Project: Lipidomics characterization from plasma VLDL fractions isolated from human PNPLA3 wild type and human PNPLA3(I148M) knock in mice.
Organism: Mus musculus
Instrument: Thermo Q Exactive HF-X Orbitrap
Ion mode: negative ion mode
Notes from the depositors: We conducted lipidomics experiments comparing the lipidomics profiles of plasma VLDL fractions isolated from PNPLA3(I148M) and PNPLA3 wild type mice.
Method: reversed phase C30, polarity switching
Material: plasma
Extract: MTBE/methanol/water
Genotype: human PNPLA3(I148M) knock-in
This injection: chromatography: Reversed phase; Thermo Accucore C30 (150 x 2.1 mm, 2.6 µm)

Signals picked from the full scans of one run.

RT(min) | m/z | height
1.36 | 237.1262 | 7.2e5
1.37 | 248.9050 | 3.0e5
1.40 | 293.1764 | 7.3e5
1.40 | 239.1291 | 3.4e5
1.58 | 235.9262 | 1.1e7
1.58 | 205.8396 | 5.5e6
1.58 | 207.8366 | 5.2e6
1.58 | 231.9318 | 4.8e6
1.58 | 215.8684 | 3.2e6
1.58 | 217.8655 | 2.2e6
1.58 | 209.8337 | 1.7e6
1.58 | 225.8973 | 1.4e6
1.58 | 283.8564 | 1.4e6
1.58 | 207.9310 | 1.1e6
1.58 | 233.9308 | 8.9e5
1.58 | 299.9194 | 6.8e5
1.58 | 390.8712 | 6.6e5
1.58 | 248.9013 | 5.0e5
1.58 | 232.9313 | 5.0e5
1.58 | 303.9140 | 4.2e5
1.58 | 362.8763 | 3.1e5
1.61 | 265.1577 | 4.2e5
1.61 | 249.0498 | 3.2e5
1.63 | 346.8723 | 8.0e6
1.63 | 352.8543 | 1.3e6
1.63 | 350.8675 | 1.0e6
1.63 | 209.9266 | 7.5e5
1.63 | 248.8974 | 3.8e5
1.63 | 257.9395 | 3.7e5
1.66 | 265.1483 | 7.4e5
1.69 | 297.1534 | 3.0e5
1.73 | 249.0460 | 4.9e5
1.92 | 309.1746 | 3.4e5
1.94 | 248.8969 | 2.9e5
1.97 | 231.9318 | 1.0e6
1.97 | 215.8684 | 5.3e5
1.97 | 225.8973 | 5.1e5
1.97 | 205.8395 | 4.5e5
1.97 | 209.9267 | 4.2e5
1.97 | 207.8366 | 4.1e5
2.01 | 248.9006 | 4.7e5
2.01 | 249.0494 | 3.5e5
2.03 | 311.1692 | 5.2e5
2.15 | 225.8972 | 4.3e5
2.15 | 209.9266 | 4.2e5
2.15 | 215.8683 | 4.0e5
2.42 | 325.1846 | 4.0e5
2.42 | 588.3317 | 3.1e5
2.43 | 231.9317 | 9.5e5
2.43 | 210.8839 | 5.0e5
2.43 | 212.8818 | 3.6e5
2.43 | 248.9047 | 3.4e5
2.49 | 248.8970 | 3.1e5
2.51 | 564.3315 | 6.8e5
2.82 | 249.0501 | 4.0e5
2.86 | 231.9317 | 1.0e6
2.86 | 233.9309 | 4.0e5
3.00 | 356.9012 | 2.8e6
3.00 | 312.9112 | 1.1e6
3.00 | 248.9007 | 5.6e5
3.15 | 540.3317 | 6.0e6
3.22 | 249.0470 | 5.3e5
3.34 | 573.3912 | 6.2e6
3.36 | 249.0427 | 4.8e5
3.36 | 572.3851 | 4.3e5
3.37 | 566.3473 | 9.4e5
3.40 | 314.9094 | 5.0e5
3.42 | 248.9538 | 3.0e5
3.48 | 485.3388 | 2.0e6
3.61 | 249.0469 | 6.0e5
3.61 | 248.8969 | 3.2e5
4.00 | 235.9262 | 5.7e6
4.00 | 231.9317 | 3.6e6
4.00 | 348.8593 | 1.3e6
4.00 | 573.3913 | 8.4e5
4.00 | 207.9310 | 5.9e5
4.00 | 233.9308 | 3.8e5
4.00 | 362.8761 | 2.9e5
4.02 | 249.0499 | 3.7e5
4.10 | 248.9001 | 5.5e5
4.16 | 231.9317 | 1.2e6
4.16 | 225.8972 | 4.8e5
4.24 | 249.0422 | 3.9e5
4.25 | 358.8993 | 1.3e6
4.25 | 562.8748 | 4.6e5
4.28 | 248.9043 | 4.2e5
4.46 | 568.3631 | 3.3e5
4.54 | 207.9311 | 3.9e5
4.57 | 248.9538 | 2.9e5
4.61 | 337.9065 | 3.9e5
4.76 | 249.0497 | 4.1e5
4.80 | 248.8966 | 3.0e5
4.83 | 352.2863 | 2.0e6
4.88 | 568.3630 | 3.9e6
4.94 | 248.9043 | 4.5e5
5.03 | 231.9317 | 1.4e6
5.03 | 560.8765 | 1.0e6
5.09 | 248.9009 | 6.2e5
5.16 | 248.8977 | 3.9e5
5.22 | 249.0447 | 5.9e5
5.28 | 248.8994 | 5.6e5
5.39 | 249.0460 | 5.8e5
5.52 | 249.0419 | 4.5e5
5.56 | 249.0497 | 4.6e5
5.62 | 249.0449 | 5.7e5
5.64 | 248.9539 | 3.2e5
5.70 | 248.8996 | 6.0e5
5.70 | 249.0499 | 4.1e5
5.88 | 231.9317 | 7.2e5
5.88 | 233.9309 | 3.0e5
5.94 | 249.0500 | 4.0e5
6.07 | 249.0451 | 6.6e5
6.08 | 248.8974 | 5.0e5
6.08 | 248.9538 | 3.3e5
6.13 | 248.9040 | 5.1e5
6.19 | 248.8974 | 5.0e5
6.23 | 249.0431 | 5.5e5
6.41 | 249.0504 | 3.9e5
6.44 | 249.0446 | 7.1e5
6.47 | 248.8980 | 6.4e5
6.49 | 618.8679 | 4.4e5
6.49 | 504.9006 | 4.0e5
6.49 | 536.9294 | 3.3e5
6.50 | 620.8648 | 5.9e5
6.50 | 604.8519 | 4.4e5
6.51 | 622.8620 | 4.4e5
6.51 | 502.9035 | 3.6e5
6.51 | 516.9190 | 3.3e5
6.51 | 608.8466 | 3.3e5
6.51 | 552.8776 | 3.0e5
6.51 | 538.9268 | 2.9e5
6.53 | 572.8880 | 6.2e5
6.53 | 518.9161 | 3.7e5
6.57 | 248.9009 | 7.6e5
6.62 | 584.9065 | 4.7e5
6.65 | 570.8909 | 4.7e5
6.66 | 586.9038 | 5.8e5
6.66 | 606.8492 | 4.9e5
6.66 | 813.5998 | 4.9e5
6.68 | 588.9006 | 3.7e5
6.68 | 654.8260 | 3.5e5
6.75 | 248.9026 | 7.6e5
6.76 | 249.0407 | 3.0e5
6.79 | 249.0063 | 3.0e5
6.87 | 248.8982 | 6.5e5
7.04 | 249.0426 | 6.4e5
7.06 | 249.0018 | 3.1e5
7.07 | 248.9003 | 7.6e5
7.09 | 249.0497 | 5.4e5
7.16 | 248.9041 | 6.0e5
7.19 | 465.3049 | 5.1e6
7.22 | 248.8981 | 7.5e5
7.25 | 249.0506 | 4.7e5
7.30 | 745.6119 | 1.6e6
7.35 | 248.9051 | 5.4e5
7.37 | 725.6431 | 4.8e5
7.47 | 231.9317 | 6.6e5
7.52 | 249.0452 | 8.3e5
7.65 | 248.9012 | 8.1e5
7.65 | 248.9538 | 4.1e5
7.74 | 248.8981 | 6.7e5
7.80 | 249.0492 | 6.1e5
7.86 | 249.0436 | 7.5e5
7.98 | 248.9003 | 8.0e5
8.08 | 235.9262 | 5.3e6
8.08 | 231.9318 | 1.7e6
8.08 | 233.9310 | 3.5e5
8.08 | 207.9310 | 3.2e5
8.11 | 248.9539 | 3.9e5
8.15 | 249.0439 | 7.3e5
8.15 | 249.0020 | 2.9e5
8.23 | 248.9409 | 3.2e5
8.26 | 249.0425 | 6.9e5
8.26 | 210.8839 | 3.2e5
8.37 | 813.5995 | 3.4e5
8.45 | 248.9006 | 7.8e5
8.73 | 231.9317 | 1.3e6
8.76 | 248.9012 | 8.2e5
8.76 | 248.9538 | 3.7e5
8.79 | 736.5211 | 1.4e6
8.94 | 231.9316 | 1.0e6
8.94 | 249.0467 | 7.8e5
8.94 | 248.8975 | 6.5e5
8.96 | 248.9052 | 6.2e5
9.01 | 249.0454 | 7.5e5
9.04 | 231.9317 | 1.3e6
9.08 | 249.0494 | 5.8e5
9.17 | 249.0420 | 6.0e5
9.17 | 212.9107 | 4.3e5
9.23 | 249.0458 | 8.2e5
9.27 | 248.8979 | 6.8e5
9.30 | 248.9538 | 3.5e5
9.59 | 231.9317 | 1.5e6
9.59 | 248.8979 | 7.2e5
9.74 | 248.9015 | 7.4e5
9.77 | 249.0019 | 3.4e5
9.81 | 248.8974 | 5.4e5
9.82 | 249.0447 | 8.4e5
9.91 | 249.0426 | 6.3e5
10.00 | 212.9106 | 7.1e5
10.00 | 248.8970 | 6.2e5
10.09 | 248.9538 | 3.3e5
10.18 | 249.0493 | 6.0e5
10.18 | 701.5858 | 3.0e5
10.21 | 249.0416 | 5.8e5
10.25 | 249.0479 | 7.8e5
10.27 | 248.9538 | 4.4e5
10.56 | 745.5529 | 8.8e5
10.61 | 248.9538 | 3.6e5
10.68 | 248.9010 | 8.4e5
10.71 | 249.0061 | 3.6e5
10.84 | 248.9046 | 6.2e5
10.89 | 249.0453 | 8.4e5
10.96 | 874.5625 | 3.8e5
11.08 | 231.9317 | 1.8e6
11.08 | 249.0425 | 6.2e5
11.08 | 350.8678 | 3.4e5
11.08 | 233.9309 | 3.3e5
11.12 | 248.9008 | 8.2e5
11.18 | 800.5467 | 8.6e5
11.18 | 733.5519 | 3.5e5
11.21 | 248.9450 | 3.2e5
11.22 | 248.9538 | 4.5e5
11.24 | 248.8973 | 5.0e5
11.31 | 850.5626 | 8.9e5
11.43 | 857.5206 | 1.1e6
11.43 | 249.0420 | 6.6e5
11.47 | 824.5470 | 4.2e5
11.55 | 826.5625 | 1.3e6
11.56 | 248.9019 | 8.8e5
11.56 | 883.5365 | 7.8e5
11.61 | 833.5208 | 5.2e5
11.64 | 249.0022 | 2.9e5
11.71 | 306.1062 | 3.1e5
11.83 | 249.0468 | 8.0e5
11.86 | 248.8973 | 5.7e5
11.92 | 248.9001 | 8.3e5
11.93 | 800.5472 | 5.8e5
11.97 | 828.5648 | 8.1e5
11.97 | 249.0495 | 6.3e5
11.97 | 280.9401 | 4.2e5
11.99 | 384.9360 | 3.0e5
12.00 | 249.0425 | 6.4e5
12.02 | 719.5884 | 3.8e5
12.05 | 229.0442 | 6.7e6
12.09 | 747.5681 | 5.1e6
12.09 | 777.6359 | 7.5e5
12.11 | 919.5538 | 4.5e5
12.11 | 986.5372 | 3.1e5
12.12 | 850.5627 | 2.2e7
12.12 | 570.8911 | 3.3e5
12.12 | 572.8882 | 3.3e5
12.15 | 918.5503 | 7.6e5
12.16 | 249.0061 | 3.1e5
12.18 | 729.6172 | 3.3e6
12.18 | 709.6482 | 7.6e5
12.18 | 344.9796 | 7.4e5
12.18 | 280.9831 | 5.3e5
12.19 | 492.8564 | 3.0e5
12.21 | 504.9008 | 1.1e6
12.21 | 249.0466 | 9.7e5
12.22 | 876.5783 | 1.5e6
12.22 | 556.8711 | 2.9e5
12.24 | 502.9037 | 1.1e6
12.24 | 518.9161 | 9.2e5
12.24 | 470.9394 | 6.5e5
12.24 | 550.8805 | 6.3e5
12.24 | 484.9551 | 5.2e5
12.25 | 782.6401 | 4.6e6
12.27 | 343.1241 | 4.5e5
12.27 | 514.9219 | 3.4e5
12.28 | 315.0928 | 4.7e6
12.28 | 265.0715 | 6.4e5
12.28 | 293.1764 | 5.6e5
12.28 | 299.0978 | 5.0e5
12.28 | 372.1139 | 3.9e5
12.28 | 793.6302 | 3.1e5
12.28 | 443.1518 | 3.0e5
12.29 | 357.1035 | 2.6e7
12.29 | 248.9621 | 1.1e7
12.29 | 329.1084 | 5.3e6
12.29 | 286.0661 | 2.3e6
12.29 | 343.0876 | 2.0e6
12.29 | 797.6046 | 1.9e6
12.29 | 396.8915 | 1.6e6
12.29 | 384.9360 | 7.6e5
12.29 | 813.5994 | 7.1e5
12.29 | 244.0555 | 5.6e5
12.29 | 369.1031 | 3.1e5
12.29 | 413.0908 | 3.1e5
12.31 | 312.0430 | 2.3e6
12.31 | 383.0803 | 1.2e6
12.31 | 371.1190 | 8.2e5
12.32 | 249.0412 | 5.4e5
12.32 | 306.1062 | 4.2e5
12.34 | 280.9400 | 1.3e6
12.34 | 456.9607 | 6.7e5
12.34 | 398.8868 | 6.5e5
12.35 | 740.5485 | 7.5e6
12.35 | 426.9684 | 1.7e6
12.35 | 226.9785 | 1.1e6
12.35 | 516.9191 | 9.1e5
12.35 | 538.8613 | 6.9e5
12.35 | 506.8976 | 6.3e5
12.35 | 536.8645 | 5.2e5
12.35 | 586.8386 | 3.7e5
12.35 | 248.9973 | 3.7e5
12.35 | 456.8981 | 3.3e5
12.35 | 808.5363 | 3.3e5
12.35 | 506.8721 | 2.9e5
12.37 | 552.8774 | 8.0e5
12.37 | 468.9422 | 6.2e5
12.37 | 520.9128 | 6.2e5
12.37 | 739.5423 | 5.4e5
12.37 | 482.9580 | 4.9e5
12.37 | 540.8589 | 4.8e5
12.37 | 458.8950 | 3.6e5
12.37 | 466.9451 | 3.1e5
12.38 | 248.9005 | 8.6e5
12.38 | 500.9067 | 3.9e5
12.41 | 776.5465 | 4.5e5
12.46 | 762.5100 | 2.5e6
12.52 | 962.5371 | 3.2e5
12.53 | 826.5628 | 2.9e7
12.53 | 894.5502 | 1.0e6
12.53 | 248.9042 | 7.0e5
12.53 | 788.5258 | 4.6e5
12.53 | 572.8882 | 3.5e5
12.60 | 620.8651 | 3.1e5
12.60 | 249.0018 | 2.9e5
12.62 | 852.5781 | 4.7e6
12.62 | 248.9409 | 3.0e5
12.64 | 356.9014 | 3.7e5
12.68 | 570.8910 | 3.4e5
12.68 | 586.9038 | 3.2e5
12.74 | 275.1000 | 5.7e5
12.75 | 870.5500 | 1.5e6
12.77 | 802.5626 | 5.3e7
12.77 | 200.6402 | 5.0e5
12.77 | 742.5389 | 3.5e5
12.77 | 200.6463 | 3.3e5
12.80 | 938.5372 | 3.4e5
12.85 | 828.5780 | 4.6e6
12.85 | 738.5099 | 8.8e5
12.93 | 249.0447 | 8.2e5
12.95 | 249.0488 | 7.2e5
12.95 | 764.5252 | 6.2e5
12.99 | 248.9649 | 1.1e6
13.04 | 248.9044 | 7.3e5
13.04 | 248.9435 | 3.1e5
13.10 | 248.8973 | 5.5e5
13.10 | 714.5098 | 4.8e5
13.14 | 865.5939 | 1.1e6
13.16 | 797.6064 | 3.1e7
13.16 | 468.9421 | 3.3e5
13.17 | 885.5522 | 1.0e7
13.17 | 796.6003 | 2.0e6
13.17 | 518.9161 | 5.2e5
13.17 | 953.5392 | 4.2e5
13.17 | 813.5989 | 3.4e5
13.17 | 506.8974 | 3.4e5
13.17 | 554.8742 | 3.0e5
13.20 | 249.0416 | 5.1e5
13.23 | 828.5783 | 3.3e6
13.23 | 249.0489 | 7.4e5
13.26 | 746.5152 | 1.1e6
13.26 | 249.0450 | 8.1e5
13.30 | 854.5933 | 3.6e5
13.32 | 249.0061 | 2.9e5
13.35 | 861.5519 | 6.5e5
13.36 | 248.8979 | 5.6e5
13.36 | 810.5678 | 3.1e5
13.38 | 384.9360 | 3.3e5
13.44 | 840.5778 | 4.5e5
13.47 | 709.5537 | 2.4e6
13.50 | 346.8722 | 1.0e6
13.50 | 348.8700 | 7.6e5
13.56 | 748.5307 | 4.8e5
13.66 | 816.5780 | 6.8e5
13.66 | 812.5837 | 4.6e5
13.68 | 248.9052 | 5.2e5
13.68 | 838.5989 | 3.6e5
13.69 | 722.5152 | 5.1e5
13.75 | 887.5677 | 4.5e5
13.77 | 248.9584 | 8.9e5
13.77 | 249.0462 | 8.3e5
13.77 | 248.8975 | 5.8e5
13.80 | 280.9401 | 3.7e5
13.87 | 249.0424 | 6.4e5
13.90 | 249.0061 | 3.1e5
13.91 | 248.9642 | 1.1e6
13.93 | 878.5940 | 7.0e6
13.93 | 946.5815 | 4.2e5
13.96 | 775.5991 | 6.3e5
13.97 | 778.5625 | 1.8e6
14.06 | 872.5655 | 8.6e5
14.06 | 249.0061 | 3.2e5
14.09 | 804.5783 | 2.0e7
14.10 | 248.9008 | 8.3e5
14.21 | 248.9046 | 6.5e5
